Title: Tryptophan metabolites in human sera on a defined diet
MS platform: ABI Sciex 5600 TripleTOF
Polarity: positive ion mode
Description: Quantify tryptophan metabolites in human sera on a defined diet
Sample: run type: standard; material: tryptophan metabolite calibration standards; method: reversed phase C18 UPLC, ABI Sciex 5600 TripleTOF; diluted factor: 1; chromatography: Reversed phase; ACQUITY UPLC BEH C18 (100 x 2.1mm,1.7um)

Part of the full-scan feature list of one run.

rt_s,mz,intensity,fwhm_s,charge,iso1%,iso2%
134,178.143,5.6e1,18,-,-,-
134,160.078,4.9e1,14,-,-,-
136,160.980,1.6e2,18,-,-,-
136,125.979,1.4e2,62,-,-,-
136,75.050,7.8e1,90,-,-,-
136,173.999,6.9e1,14,-,-,-
138,197.928,1.8e2,30,-,-,-
138,187.001,1.6e2,30,-,-,-
138,371.362,1.6e2,25,-,-,-
138,179.125,1.2e2,69,-,-,-
138,130.172,7.4e1,23,-,-,-
138,117.067,7.0e1,25,-,-,-
138,105.943,6.6e1,18,-,-,-
140,79.005,8.8e1,32,-,-,-
140,268.136,6.2e1,25,-,-,-
143,99.957,8.1e1,44,-,-,-
145,71.054,8.0e1,76,-,-,-
147,221.178,2.1e2,18,-,-,-
147,214.919,2.1e2,18,-,-,-
147,137.076,1.9e2,51,-,-,-
147,116.081,1.7e2,14,-,-,-
147,223.968,1.7e2,16,-,-,-
147,153.144,1.5e2,12,-,-,-
147,149.076,1.4e2,16,-,-,-
147,128.082,1.4e2,14,-,-,-
147,95.094,1.1e2,147,-,-,-
147,125.998,1.0e2,12,-,-,-
147,172.151,1.0e2,18,-,-,-
147,160.113,9.9e1,12,-,-,-
147,121.076,9.1e1,14,-,-,-
147,85.035,8.6e1,126,-,-,-
147,122.092,8.6e1,39,-,-,-
147,182.084,7.9e1,14,-,-,-
147,172.881,7.7e1,41,-,-,-
147,137.110,6.7e1,23,-,-,-
150,195.139,1.1e2,11,-,-,-
150,68.998,6.7e1,46,-,-,-
150,187.005,6.5e1,23,-,-,-
150,170.114,6.4e1,16,-,-,-
150,186.132,6.2e1,23,-,-,-
150,57.938,5.8e1,32,-,-,-
150,87.931,4.5e1,16,-,-,-
150,139.089,4.1e1,30,-,-,-
154,209.966,1.4e2,34,-,-,-
154,163.128,7.6e1,46,-,-,-
154,137.978,4.6e1,30,-,-,-
157,245.883,1.6e2,14,-,-,-
157,384.347,1.6e2,23,-,-,-
157,142.100,1.2e2,41,-,-,-
157,96.670,1.0e2,23,-,-,-
157,99.126,6.9e1,23,-,-,-
161,367.348,1.7e2,32,-,-,-
161,154.103,1.5e2,46,-,-,-
161,185.114,1.4e2,18,-,-,-
161,260.918,1.2e2,23,-,-,-
161,190.128,1.0e2,9,-,-,-
161,191.127,9.6e1,41,-,-,-
161,132.017,8.2e1,18,-,-,-
161,224.095,7.7e1,28,-,-,-
161,156.082,7.6e1,41,-,-,-
161,201.146,7.1e1,18,-,-,-
161,89.067,5.0e1,25,-,-,-
163,195.144,1.8e2,9,-,-,-
163,155.988,1.1e2,32,-,-,-
163,354.367,9.6e1,14,-,-,-
163,253.210,9.1e1,41,-,-,-
163,143.004,8.7e1,67,-,-,-
163,466.512,8.5e1,14,-,-,-
163,180.084,7.8e1,41,-,-,-
163,160.018,7.0e1,30,-,-,-
163,188.114,6.8e1,16,-,-,-
166,259.923,1.9e2,28,-,-,-
166,242.917,1.6e2,37,-,-,-
166,281.084,1.5e2,32,-,-,-
166,230.130,9.4e1,41,-,-,-
166,123.093,9.1e1,21,-,-,-
166,166.104,9.0e1,11,-,-,-
166,174.132,8.5e1,23,-,-,-
166,81.944,7.8e1,87,-,-,-
166,137.004,7.3e1,18,-,-,-
166,206.971,6.8e1,12,-,-,-
166,174.002,6.5e1,23,-,-,-
168,185.947,1.1e2,39,-,-,-
168,137.078,9.4e1,30,-,-,-
170,355.114,2.2e2,21,-,-,-
170,260.968,1.7e2,51,-,-,-
170,223.090,1.1e2,34,-,-,-
170,218.128,1.1e2,14,-,-,-
170,130.019,1.1e2,23,-,-,-
170,128.122,1.0e2,14,-,-,-
170,157.100,9.3e1,14,-,-,-
170,163.015,8.9e1,30,-,-,-
170,148.055,8.5e1,18,-,-,-
170,265.902,8.4e1,23,-,-,-
170,237.176,6.8e1,14,-,-,-
173,385.357,1.6e2,21,-,-,-
173,200.113,4.4e1,21,-,-,-
175,201.030,2.1e2,11,-,-,-
175,158.171,2.0e2,28,-,-,-
175,129.066,1.9e2,14,-,-,-
175,182.102,1.8e2,18,-,-,-
175,145.000,1.8e2,11,-,-,-
175,247.922,1.7e2,9,-,-,-
175,158.480,1.7e2,23,-,-,-
175,255.263,1.6e2,16,-,-,-
175,143.097,1.6e2,28,-,-,-
175,270.312,1.5e2,39,-,-,-
175,257.279,1.5e2,9,-,-,-
175,104.018,1.4e2,60,-,-,-
175,223.195,1.3e2,23,-,-,-
175,161.115,1.3e2,14,-,-,-
175,169.116,1.3e2,23,-,-,-
175,153.143,1.2e2,69,-,-,-
175,170.100,1.2e2,32,-,-,-
175,184.117,1.2e2,28,-,-,-
175,109.086,1.0e2,16,-,-,-
175,240.209,8.9e1,32,-,-,-
175,71.054,6.5e1,18,-,-,-
177,186.006,7.6e1,23,-,-,-
177,74.065,5.4e1,37,-,-,-
177,84.087,3.3e1,18,-,-,-
180,245.885,1.9e2,44,-,-,-
180,131.963,1.5e2,37,-,-,-
180,122.074,1.3e2,14,-,-,-
180,187.980,1.0e2,46,-,-,-
180,184.981,8.8e1,64,-,-,-
180,133.041,5.8e1,64,-,-,-
182,91.512,7.6e1,69,-,-,-
182,107.059,7.2e1,39,-,-,-
182,116.082,6.3e1,55,-,-,-
182,72.086,6.3e1,62,-,-,-
182,70.070,6.1e1,62,-,-,-
186,116.984,1.8e2,55,-,-,-
186,125.976,1.5e2,32,-,-,-
186,197.931,1.1e2,18,-,-,-
186,56.015,6.2e1,18,-,-,-
189,373.147,2.2e2,21,-,-,-
189,152.087,2.2e2,9,-,-,-
189,245.915,1.9e2,23,-,-,-
189,151.938,1.8e2,44,-,-,-
189,140.084,1.8e2,53,-,-,-
189,158.020,1.8e2,14,-,-,-
189,153.109,1.8e2,11,-,-,-
189,102.023,1.8e2,11,-,-,-
189,151.126,1.7e2,14,-,-,-
189,154.984,1.7e2,25,-,-,-
189,381.326,1.6e2,41,-,-,-
189,156.118,1.6e2,23,-,-,-
189,195.142,1.5e2,28,-,-,-
189,165.108,1.4e2,18,-,-,-
189,166.106,1.3e2,37,-,-,-
189,163.017,1.3e2,9,-,-,-
189,132.016,1.3e2,32,-,-,-
189,186.134,1.3e2,16,-,-,-
189,177.074,1.2e2,39,-,-,-
189,139.090,1.2e2,39,-,-,-
189,112.052,1.1e2,21,-,-,-
189,286.958,1.0e2,23,-,-,-
189,104.080,1.0e2,120,-,-,-
189,237.965,1.0e2,14,-,-,-
189,107.095,9.1e1,122,-,-,-
189,105.944,7.4e1,21,-,-,-
189,96.669,5.7e1,23,-,-,-
191,144.080,1.2e2,85,-,-,-
191,214.921,1.0e2,32,-,-,-
191,123.091,5.0e1,32,-,-,-
193,135.094,1.3e2,18,-,-,-
193,209.117,1.2e2,16,-,-,-
193,199.194,1.2e2,16,-,-,-
193,193.142,1.1e2,30,-,-,-
193,215.149,7.5e1,30,-,-,-
193,190.127,7.0e1,30,-,-,-
193,137.109,6.0e1,23,-,-,-
196,138.070,9.0e1,23,-,-,-
196,160.113,8.1e1,32,-,-,-
196,53.943,6.2e1,39,-,-,-
196,77.946,5.5e1,18,-,-,-
196,157.114,4.6e1,18,-,-,-
198,138.996,2.2e2,32,-,-,-
198,148.110,1.3e2,25,-,-,-
198,234.972,8.1e1,12,-,-,-
200,53.848,1.1e2,71,-,-,-
200,165.081,8.9e1,18,-,-,-
200,258.128,8.3e1,28,-,-,-
200,57.938,7.3e1,55,-,-,-
203,273.926,2.2e2,7,-,-,-
203,197.983,1.6e2,18,-,-,-
203,185.116,1.5e2,14,-,-,-
203,101.069,1.5e2,32,-,-,-
203,162.992,1.4e2,18,-,-,-
203,144.995,1.2e2,23,-,-,-
203,276.946,8.4e1,18,-,-,-
203,176.109,6.7e1,12,-,-,-
203,102.064,6.3e1,32,-,-,-
203,188.957,5.2e1,9,-,-,-
205,186.005,8.0e1,14,-,-,-
205,207.198,7.1e1,53,-,-,-
207,215.997,2.1e2,12,-,-,-
207,176.031,1.4e2,18,-,-,-
207,209.962,1.3e2,41,-,-,-
207,128.080,1.2e2,12,-,-,-
207,119.099,1.2e2,30,-,-,-
207,225.149,1.2e2,9,-,-,-
207,227.166,1.1e2,18,-,-,-
207,127.970,1.0e2,44,-,-,-
207,158.134,1.0e2,71,-,-,-
207,145.049,9.5e1,21,-,-,-
207,143.004,8.0e1,57,-,-,-
207,156.120,7.9e1,14,-,-,-
207,142.101,7.3e1,14,-,-,-
207,148.992,6.7e1,64,-,-,-
207,150.143,5.6e1,46,-,-,-
207,172.152,5.6e1,37,-,-,-
207,148.055,5.4e1,18,-,-,-
207,273.200,5.4e1,11,-,-,-
212,141.997,1.8e2,46,-,-,-
212,125.976,1.8e2,7,-,-,-
212,144.974,1.6e2,11,-,-,-
212,127.986,1.5e2,23,-,-,-
212,169.115,1.4e2,30,-,-,-
212,199.191,1.3e2,9,-,-,-
212,195.097,1.3e2,9,-,-,-
212,124.098,1.2e2,23,-,-,-
212,133.979,1.2e2,14,-,-,-
212,465.503,1.1e2,18,-,-,-
212,354.364,1.1e2,23,-,-,-
212,108.971,1.0e2,74,-,-,-
212,131.941,8.8e1,14,-,-,-
212,129.965,8.7e1,14,-,-,-
212,97.038,7.3e1,21,-,-,-
214,137.077,1.6e2,23,-,-,-
214,111.091,7.1e1,67,-,-,-
216,135.940,1.4e2,16,-,-,-
216,192.969,1.3e2,37,-,-,-
216,133.111,6.0e1,16,-,-,-
219,61.012,1.5e2,23,-,-,-
219,70.996,1.5e2,60,-,-,-
219,99.957,1.3e2,25,-,-,-
219,87.051,6.5e1,64,-,-,-
219,75.050,6.4e1,21,-,-,-
219,71.054,5.7e1,21,-,-,-
219,74.066,5.2e1,21,-,-,-
221,355.154,2.1e2,25,-,-,-
221,195.142,2.1e2,16,-,-,-
221,160.979,2.0e2,76,-,-,-
221,160.016,2.0e2,21,-,-,-
221,383.342,1.9e2,64,-,-,-
221,143.949,1.8e2,23,-,-,-
221,98.992,1.8e2,34,-,-,-
221,103.965,1.8e2,14,-,-,-
221,171.167,1.8e2,9,-,-,-
221,96.052,1.7e2,21,-,-,-
221,229.242,1.7e2,12,-,-,-
221,139.054,1.7e2,16,-,-,-
221,191.129,1.6e2,14,-,-,-
221,170.116,1.6e2,16,-,-,-
221,197.151,1.6e2,23,-,-,-
221,230.919,1.5e2,30,-,-,-
221,173.982,1.5e2,21,-,-,-
221,167.125,1.4e2,21,-,-,-
221,239.266,1.4e2,28,-,-,-
221,91.512,1.4e2,18,-,-,-
221,94.073,1.4e2,41,-,-,-
221,176.030,1.3e2,11,-,-,-
221,181.142,1.2e2,18,-,-,-
221,98.068,1.2e2,28,-,-,-
221,131.131,1.2e2,67,-,-,-
221,260.920,1.2e2,14,-,-,-
221,370.885,1.2e2,25,-,-,-
221,165.110,1.1e2,21,-,-,-
221,184.982,1.1e2,18,-,-,-
221,107.058,1.1e2,14,-,-,-
221,179.125,1.1e2,44,-,-,-
221,105.965,1.0e2,76,-,-,-
221,135.060,1.0e2,30,-,-,-
221,109.038,9.6e1,53,-,-,-
221,121.077,9.5e1,23,-,-,-
221,137.978,9.4e1,23,-,-,-
221,132.115,8.5e1,14,-,-,-
221,293.889,8.4e1,18,-,-,-
221,174.131,8.1e1,51,-,-,-
221,170.134,8.0e1,21,-,-,-
221,413.319,7.5e1,28,-,-,-
221,122.093,6.8e1,18,-,-,-
221,320.942,6.6e1,16,-,-,-
221,96.669,6.0e1,18,-,-,-
223,152.087,1.1e2,48,-,-,-
223,224.095,7.1e1,21,-,-,-
223,100.121,6.0e1,48,-,-,-
228,221.180,1.1e2,16,-,-,-
228,157.101,1.1e2,34,-,-,-
228,259.920,1.1e2,34,-,-,-
228,185.112,1.0e2,16,-,-,-
232,163.126,6.1e1,23,-,-,-
232,123.128,5.3e1,55,-,-,-
235,158.483,7.5e1,23,-,-,-
235,129.967,5.7e1,16,-,-,-
237,199.129,1.6e2,37,-,-,-
237,209.967,1.4e2,16,-,-,-
237,140.979,1.1e2,14,-,-,-
237,186.134,9.6e1,21,-,-,-
237,237.968,7.8e1,14,-,-,-
239,239.123,1.6e2,18,-,-,-
239,207.973,1.3e2,18,-,-,-
239,128.083,1.3e2,62,-,-,-
239,197.116,1.1e2,18,-,-,-
239,336.171,9.9e1,25,-,-,-
239,384.357,8.9e1,23,-,-,-
239,168.084,7.6e1,23,-,-,-
239,137.146,4.1e1,16,-,-,-
242,195.136,8.7e1,14,-,-,-
242,118.971,5.2e1,21,-,-,-
244,384.350,2.1e2,23,-,-,-
244,279.192,2.1e2,44,-,-,-
244,167.122,1.7e2,16,-,-,-
244,260.970,1.6e2,37,-,-,-
244,163.092,1.6e2,32,-,-,-
244,181.105,1.5e2,32,-,-,-
244,138.992,1.5e2,39,-,-,-
244,243.995,1.3e2,51,-,-,-
244,170.115,1.3e2,12,-,-,-
244,369.359,1.2e2,23,-,-,-
244,135.131,1.1e2,21,-,-,-
244,184.980,1.1e2,16,-,-,-
244,251.194,9.8e1,25,-,-,-
244,297.294,9.7e1,23,-,-,-
244,173.978,9.7e1,18,-,-,-
244,180.124,9.4e1,21,-,-,-
244,116.081,9.2e1,85,-,-,-
244,123.093,8.6e1,16,-,-,-
244,109.084,8.5e1,16,-,-,-
244,137.977,6.8e1,12,-,-,-
244,105.944,6.4e1,62,-,-,-
244,213.908,6.2e1,16,-,-,-
246,139.974,8.1e1,39,-,-,-
246,169.114,6.8e1,18,-,-,-
246,71.054,4.3e1,21,-,-,-
249,137.077,1.8e2,44,-,-,-
249,234.119,1.6e2,23,-,-,-
249,230.128,1.5e2,14,-,-,-
249,141.106,1.2e2,21,-,-,-
249,227.166,1.1e2,25,-,-,-
249,116.986,9.6e1,23,-,-,-
249,270.311,9.0e1,23,-,-,-
249,179.003,8.4e1,39,-,-,-
249,199.193,8.1e1,21,-,-,-
249,170.136,7.2e1,16,-,-,-
251,115.098,1.2e2,18,-,-,-
251,179.089,9.7e1,23,-,-,-
251,165.081,9.3e1,44,-,-,-
251,107.096,8.9e1,44,-,-,-
251,121.076,8.8e1,16,-,-,-
251,200.114,7.8e1,25,-,-,-
251,144.996,6.7e1,18,-,-,-
251,88.083,4.6e1,25,-,-,-
251,102.064,4.3e1,16,-,-,-
251,97.073,4.0e1,14,-,-,-
253,83.946,2.2e2,16,-,-,-
253,202.131,1.7e2,28,-,-,-
253,355.119,1.7e2,18,-,-,-
253,100.942,1.6e2,30,-,-,-
253,245.916,1.4e2,18,-,-,-
253,147.058,1.3e2,16,-,-,-
253,139.977,1.3e2,18,-,-,-
253,184.118,1.2e2,51,-,-,-
253,327.122,1.1e2,28,-,-,-
253,177.074,1.1e2,16,-,-,-
253,206.010,1.0e2,28,-,-,-
253,104.963,9.7e1,28,-,-,-
253,132.015,8.3e1,16,-,-,-
253,217.183,8.0e1,28,-,-,-
253,207.197,7.8e1,41,-,-,-
253,137.109,6.9e1,25,-,-,-
258,392.339,1.3e2,74,-,-,-
258,166.104,7.0e1,23,-,-,-
258,190.127,6.7e1,18,-,-,-
258,223.193,6.5e1,18,-,-,-
258,237.899,5.5e1,30,-,-,-
258,113.951,3.9e1,18,-,-,-
260,305.195,1.8e2,14,-,-,-
260,328.274,1.3e2,9,-,-,-
260,236.194,1.1e2,16,-,-,-
260,189.886,7.0e1,41,-,-,-
260,174.097,6.3e1,18,-,-,-
260,160.018,5.1e1,16,-,-,-
262,127.971,9.2e1,12,-,-,-
262,128.044,7.2e1,51,-,-,-
265,192.965,6.9e1,18,-,-,-
265,172.153,6.1e1,23,-,-,-
269,182.107,8.4e1,14,-,-,-
269,237.967,7.5e1,28,-,-,-
269,242.918,6.3e1,28,-,-,-
272,245.910,1.7e2,21,-,-,-
272,247.921,1.1e2,41,-,-,-
272,172.880,9.2e1,18,-,-,-
272,185.138,8.5e1,21,-,-,-
272,186.133,6.8e1,23,-,-,-
272,115.099,6.7e1,16,-,-,-
272,314.185,5.7e1,28,-,-,-
274,290.895,1.2e2,55,-,-,-
